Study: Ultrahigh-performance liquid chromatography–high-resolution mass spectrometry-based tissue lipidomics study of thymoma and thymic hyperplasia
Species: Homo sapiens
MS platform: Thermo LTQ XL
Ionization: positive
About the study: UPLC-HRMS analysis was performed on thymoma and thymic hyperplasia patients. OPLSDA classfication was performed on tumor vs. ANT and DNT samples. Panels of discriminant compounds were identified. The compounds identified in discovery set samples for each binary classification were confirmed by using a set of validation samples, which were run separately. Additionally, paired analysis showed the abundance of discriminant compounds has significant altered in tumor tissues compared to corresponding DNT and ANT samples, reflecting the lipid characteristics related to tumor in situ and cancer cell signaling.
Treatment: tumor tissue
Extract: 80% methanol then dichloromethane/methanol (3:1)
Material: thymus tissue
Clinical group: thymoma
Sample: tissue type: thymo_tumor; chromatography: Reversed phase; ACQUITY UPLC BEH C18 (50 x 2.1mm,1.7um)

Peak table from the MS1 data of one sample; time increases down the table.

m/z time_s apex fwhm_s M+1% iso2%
704.242 400 8.6e3 9 97 -
704.004 400 7.9e3 10 - -
196.814 400 1.9e4 4 - -
704.661 400 1.8e4 14 - -
703.396 400 1.6e4 8 50 -
703.982 400 9.3e3 14 - -
704.031 400 8.8e3 8 - -
703.685 401 2.6e4 12 - -
703.403 401 1.3e4 16 57 -
703.509 402 4.3e4 7 - -
804.606 402 1.3e4 11 53 -
707.557 403 1.4e4 7 - -
703.304 403 1.1e4 13 - -
536.502 404 8.3e4 10 27 -
185.376 404 1.5e4 9 - -
732.486 404 9.3e3 7 - -
782.492 405 4.1e4 4 78 -
732.523 405 2.1e4 10 47 -
198.687 405 1.8e4 16 - -
732.495 405 7.9e3 5 - -
782.458 406 3.1e4 15 50 -
782.439 406 2.4e4 14 - -
782.350 406 1.7e4 12 53 -
783.696 406 1.5e4 9 - -
782.367 406 1.4e4 12 - -
782.896 406 1.2e4 14 132 -
767.530 406 1.2e4 10 - -
784.676 406 1.1e4 7 - -
784.624 406 1.1e4 8 - -
782.286 406 1.0e4 9 - -
818.602 406 1.0e4 5 - -
732.615 406 9.4e3 22 - -
184.073 406 8.2e3 7 - -
782.505 407 7.0e4 14 45 -
735.561 407 4.1e4 25 - -
782.414 407 3.5e4 10 81 -
703.537 407 2.9e4 5 36 -
721.583 407 2.4e4 12 55 -
782.328 407 2.3e4 8 62 -
755.049 407 2.1e4 8 83 -
782.296 407 1.8e4 12 - -
782.807 407 1.8e4 11 51 -
782.308 407 1.5e4 15 110 -
782.248 407 1.4e4 11 43 -
782.907 407 1.4e4 8 119 -
782.261 407 1.3e4 10 124 -
783.384 407 1.2e4 5 124 -
782.920 407 1.0e4 12 146 -
782.981 407 9.9e3 12 - -
783.847 407 8.4e3 6 66 -
195.645 408 4.0e4 15 17 -
790.552 408 2.5e4 8 66 -
782.888 408 1.8e4 5 89 -
783.704 408 1.6e4 12 - -
782.829 408 1.6e4 12 80 -
716.565 408 1.4e4 7 46 -
784.655 408 1.2e4 10 - -
173.906 408 1.2e4 7 - -
722.512 408 1.2e4 9 - -
783.008 408 1.2e4 5 - -
782.234 408 1.0e4 10 - -
782.965 408 1.0e4 9 - -
782.201 408 9.8e3 10 - -
783.410 408 9.6e3 13 69 -
781.573 408 9.4e3 9 - -
783.150 408 9.1e3 10 - -
782.167 408 8.5e3 12 - -
817.551 408 8.1e3 22 - -
732.587 409 2.2e4 13 49 -
195.895 409 2.0e4 15 - -
782.318 409 1.8e4 13 94 -
195.770 409 1.7e4 11 - -
783.447 409 1.6e4 6 48 -
809.554 409 1.4e4 4 - -
689.558 409 1.3e4 12 - -
173.795 409 1.2e4 6 - -
785.119 409 1.2e4 12 57 -
785.379 409 1.1e4 7 - -
782.192 409 1.1e4 9 - -
782.222 409 1.1e4 9 - -
732.506 409 1.0e4 7 - -
782.210 409 9.1e3 14 - -
623.477 409 9.0e3 16 - -
820.521 409 8.0e3 15 - -
804.548 410 4.4e4 13 38 -
783.498 410 3.9e4 9 33 -
783.513 410 3.5e4 14 39 -
898.535 410 2.0e4 16 - -
198.691 410 1.7e4 8 - -
782.274 410 1.7e4 9 114 -
782.957 410 1.4e4 7 110 -
783.711 410 1.3e4 11 57 -
782.180 410 1.3e4 7 64 -
783.771 410 1.2e4 9 - -
782.875 410 1.2e4 13 89 -
783.820 410 1.1e4 8 - -
782.929 410 9.5e3 13 - -
793.561 410 8.3e3 13 134 -
870.541 410 8.0e3 15 - -
782.618 411 7.7e4 9 53 27
782.646 411 5.9e4 17 34 -
782.482 411 4.4e4 11 - -
783.649 411 3.0e4 15 - -
782.709 411 2.8e4 8 46 21
782.861 411 9.1e3 15 119 -
782.073 411 8.6e3 9 - -
782.665 411 4.8e4 14 48 -
808.558 411 4.0e4 6 - -
782.465 411 3.7e4 15 53 -
782.339 411 2.2e4 11 147 -
782.794 411 2.1e4 8 55 -
783.338 411 1.1e4 9 137 -
782.656 412 3.7e4 14 53 -
808.509 412 1.9e4 16 - -
821.584 412 1.4e4 10 - -
808.478 412 1.3e4 5 - -
782.129 412 8.5e3 11 65 -
198.696 412 8.3e3 15 - -
783.736 412 8.1e3 9 - -
783.840 413 8.0e3 5 - -
732.589 414 2.7e4 13 - -
784.542 414 2.2e4 5 - -
822.597 414 2.0e4 11 48 -
782.431 414 1.8e4 7 - -
732.507 414 1.2e4 13 - -
732.604 414 1.1e4 16 - -
899.538 414 1.0e4 15 - -
742.572 414 9.6e3 7 - -
198.857 414 9.2e3 11 - -
202.148 415 1.6e4 14 - -
932.620 415 7.9e3 19 - -
808.482 416 1.5e4 6 - -
808.697 416 1.3e4 9 61 -
732.494 416 9.8e3 9 - -
809.552 417 3.2e4 5 29 -
808.536 417 2.8e4 6 - -
198.689 417 1.8e4 16 - -
830.564 417 1.8e4 10 40 -
754.574 417 1.4e4 10 58 -
808.678 417 1.4e4 7 53 -
808.471 417 1.1e4 5 - -
794.745 417 1.0e4 7 - -
754.535 417 9.4e3 9 40 -
733.592 417 9.2e3 16 - -
429.135 417 8.9e3 11 - -
965.551 417 8.1e3 9 - -
904.587 418 2.1e4 9 47 -
808.499 418 1.9e4 11 40 -
812.540 418 1.0e4 27 - -
888.594 418 1.0e4 13 53 -
924.551 418 9.5e3 9 57 -
436.340 418 8.9e3 13 - -
115.122 419 2.8e4 15 - -
429.404 419 1.2e4 9 - -
184.180 419 9.2e3 9 - -
956.618 419 9.0e3 12 57 -
661.526 420 1.8e4 11 39 -
790.571 421 6.3e4 10 42 20
816.550 421 1.3e4 10 - -
750.563 421 8.3e3 10 66 -
732.577 422 3.4e4 24 - -
198.685 423 1.1e4 6 - -
759.628 425 3.3e4 4 - -
196.807 425 2.5e4 4 - -
759.030 425 1.0e4 6 - -
846.539 425 1.0e4 15 - -
759.232 425 9.6e3 12 114 -
758.409 426 2.7e4 16 81 -
758.378 426 2.6e4 16 - -
168.573 426 2.0e4 3 - -
759.809 426 1.2e4 9 - -
768.550 426 9.4e3 17 - -
758.048 426 9.3e3 6 - -
538.517 426 8.0e3 17 - -
168.462 427 5.3e4 7 - -
758.472 427 4.7e4 14 - -
874.534 427 2.8e4 15 - -
758.764 427 2.3e4 11 - -
758.728 427 2.2e4 5 49 35
758.289 427 1.7e4 11 97 -
758.314 427 1.5e4 14 - -
758.217 427 1.4e4 11 - -
758.247 427 1.4e4 14 - -
429.125 427 1.3e4 5 - -
758.137 427 1.2e4 14 - -
759.869 427 1.2e4 10 77 -
759.007 427 1.1e4 6 145 -
758.237 427 1.1e4 10 - -
424.450 427 9.5e3 10 - -
617.938 427 8.9e3 5 - -
760.072 427 8.6e3 5 90 -
1181.746 427 8.5e3 8 67 -
758.480 428 6.1e4 9 - -
758.425 428 3.5e4 12 47 27
196.809 428 3.2e4 5 - -
758.337 428 2.8e4 5 212 -
283.741 428 2.6e4 18 - -
758.361 428 2.6e4 14 177 -
761.595 428 2.5e4 6 57 -
758.813 428 2.5e4 7 71 -
